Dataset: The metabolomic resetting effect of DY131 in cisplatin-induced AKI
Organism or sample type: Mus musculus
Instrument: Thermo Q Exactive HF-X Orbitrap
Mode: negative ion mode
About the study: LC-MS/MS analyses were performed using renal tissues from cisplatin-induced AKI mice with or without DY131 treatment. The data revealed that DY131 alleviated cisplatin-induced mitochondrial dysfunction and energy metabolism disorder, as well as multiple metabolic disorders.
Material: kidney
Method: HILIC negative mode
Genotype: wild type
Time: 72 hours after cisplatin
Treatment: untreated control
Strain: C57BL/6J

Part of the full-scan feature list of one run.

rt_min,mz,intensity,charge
10.21,347.038,8.8e3,-
10.23,194.081,1.6e4,-
10.25,102.018,2.1e4,-
10.25,139.050,1.6e4,-
10.26,235.953,1.1e5,-
10.28,112.954,6.5e4,-
10.30,313.931,2.0e4,-
10.31,223.027,9.9e3,-
10.33,389.290,9.5e3,-
10.35,172.097,1.6e4,-
10.35,418.901,1.6e4,-
10.35,209.045,1.5e4,-
10.36,200.022,1.2e4,-
10.38,153.029,1.3e4,-
10.38,212.092,9.8e3,-
10.45,102.018,2.1e4,-
10.50,137.034,3.1e4,-
10.50,310.902,1.3e4,-
10.50,249.152,1.2e4,-
10.50,280.236,1.1e4,-
10.53,181.008,1.2e4,-
10.58,85.028,6.3e4,-
10.58,112.998,4.9e4,-
10.58,172.097,8.9e3,-
10.60,139.050,1.5e4,-
10.61,173.081,1.8e4,-
10.61,268.130,1.2e4,-
10.61,132.867,1.0e4,-
10.63,207.011,1.4e4,-
10.63,282.251,1.4e4,-
10.63,425.122,8.2e3,-
10.65,125.023,2.1e4,-
10.65,223.028,1.1e4,-
10.65,198.990,9.2e3,-
10.65,107.049,8.7e3,-
10.65,390.177,6.3e3,-
10.68,119.975,6.4e4,-
10.68,163.017,1.6e4,-
10.69,200.911,1.0e4,-
10.73,840.575,1.8e4,-
10.73,865.577,1.4e4,-
10.73,133.049,1.1e4,-
10.73,226.152,1.0e4,-
10.73,183.102,9.2e3,-
10.74,816.577,1.3e4,-
10.74,207.157,9.6e3,-
10.76,160.060,1.1e4,-
10.76,213.185,8.5e3,-
10.76,205.159,7.4e3,-
10.78,153.037,1.2e4,-
10.79,102.018,2.0e4,-
10.79,104.034,8.6e3,-
10.83,172.097,1.0e4,-
10.84,138.969,2.1e4,-
10.84,184.060,1.1e4,-
10.84,223.081,9.7e3,-
10.88,180.066,2.0e4,-
10.89,160.039,1.5e4,-
10.89,390.176,9.3e3,-
10.96,113.023,6.2e4,-
10.96,184.937,3.6e4,-
10.96,357.937,2.2e4,-
10.96,183.004,2.2e4,-
10.96,253.217,1.7e4,-
10.97,165.054,2.3e4,-
10.99,101.980,4.2e4,-
10.99,149.060,1.5e4,-
10.99,186.932,1.4e4,-
10.99,226.152,1.0e4,-
11.00,227.201,2.2e4,-
11.00,182.988,1.7e4,-
11.02,207.011,2.4e4,-
11.02,170.081,2.1e4,-
11.02,204.970,2.1e4,-
11.02,253.093,1.2e4,-
11.04,248.972,5.9e4,-
11.08,132.981,1.9e4,-
11.13,313.164,2.2e4,-
11.13,195.050,1.7e4,-
11.15,124.006,2.0e5,-
11.15,239.999,2.2e4,-
11.15,295.129,2.1e4,-
11.15,212.092,1.7e4,-
11.16,198.990,5.3e4,-
11.18,141.936,3.5e4,-
11.18,258.920,2.9e4,-
11.19,166.983,1.3e5,-
11.19,118.040,4.3e4,-
11.21,156.997,1.4e5,-
11.21,99.005,9.3e4,-
11.21,227.004,3.7e4,-
11.21,235.181,3.1e4,-
11.21,77.968,2.9e4,-
11.21,270.935,2.6e4,-
11.21,204.970,2.5e4,-
11.21,182.081,1.8e4,-
11.23,134.972,7.1e4,-
11.23,308.186,3.8e4,-
11.23,244.960,2.6e4,-
11.24,133.049,2.2e4,-
11.26,116.034,8.5e4,-
11.26,168.102,3.2e4,-
11.26,84.008,2.7e4,-
11.26,191.055,2.5e4,-
11.26,94.725,2.4e4,-
11.27,241.119,5.1e4,-
11.27,181.008,3.1e4,-
11.29,159.008,5.5e4,-
11.31,267.073,6.3e4,-
11.31,194.081,2.6e4,-
11.31,237.091,2.5e4,-
11.32,334.937,2.1e4,-
11.34,268.130,5.0e4,-
11.34,182.081,2.7e4,-
11.35,118.040,3.7e4,-
11.35,172.097,2.2e4,-
11.37,156.990,1.3e5,-
11.37,211.108,3.0e4,-
11.42,185.081,3.2e4,-
11.45,133.049,2.8e4,-
11.46,150.055,3.3e4,-
11.46,212.092,2.0e4,-
11.48,201.024,2.9e4,-
11.48,164.034,2.9e4,-
11.50,201.019,2.7e4,-
11.51,139.050,2.9e4,-
11.51,170.081,2.5e4,-
11.53,280.997,3.0e4,-
11.53,328.184,2.9e4,-
11.54,227.004,2.8e4,-
11.54,192.066,2.0e4,-
11.56,128.900,2.4e4,-
11.59,243.061,2.0e4,-
11.59,391.287,1.9e4,-
11.59,270.935,1.9e4,-
11.59,340.203,1.7e4,-
11.62,118.040,4.4e4,-
11.62,182.988,2.3e4,-
11.62,74.023,1.8e4,-
11.64,258.957,2.8e4,-
11.64,239.999,2.2e4,-
11.67,169.061,2.4e4,-
11.69,176.034,2.6e4,-
11.75,184.937,1.8e4,-
11.76,129.055,1.0e5,-
11.76,332.884,1.6e4,-
11.80,194.081,2.2e4,-
11.80,172.097,2.0e4,-
11.80,223.027,1.5e4,-
11.86,164.020,2.3e4,-
11.88,340.203,1.3e4,-
11.89,257.960,3.7e4,-
11.89,191.055,2.1e4,-
11.89,212.092,1.8e4,-
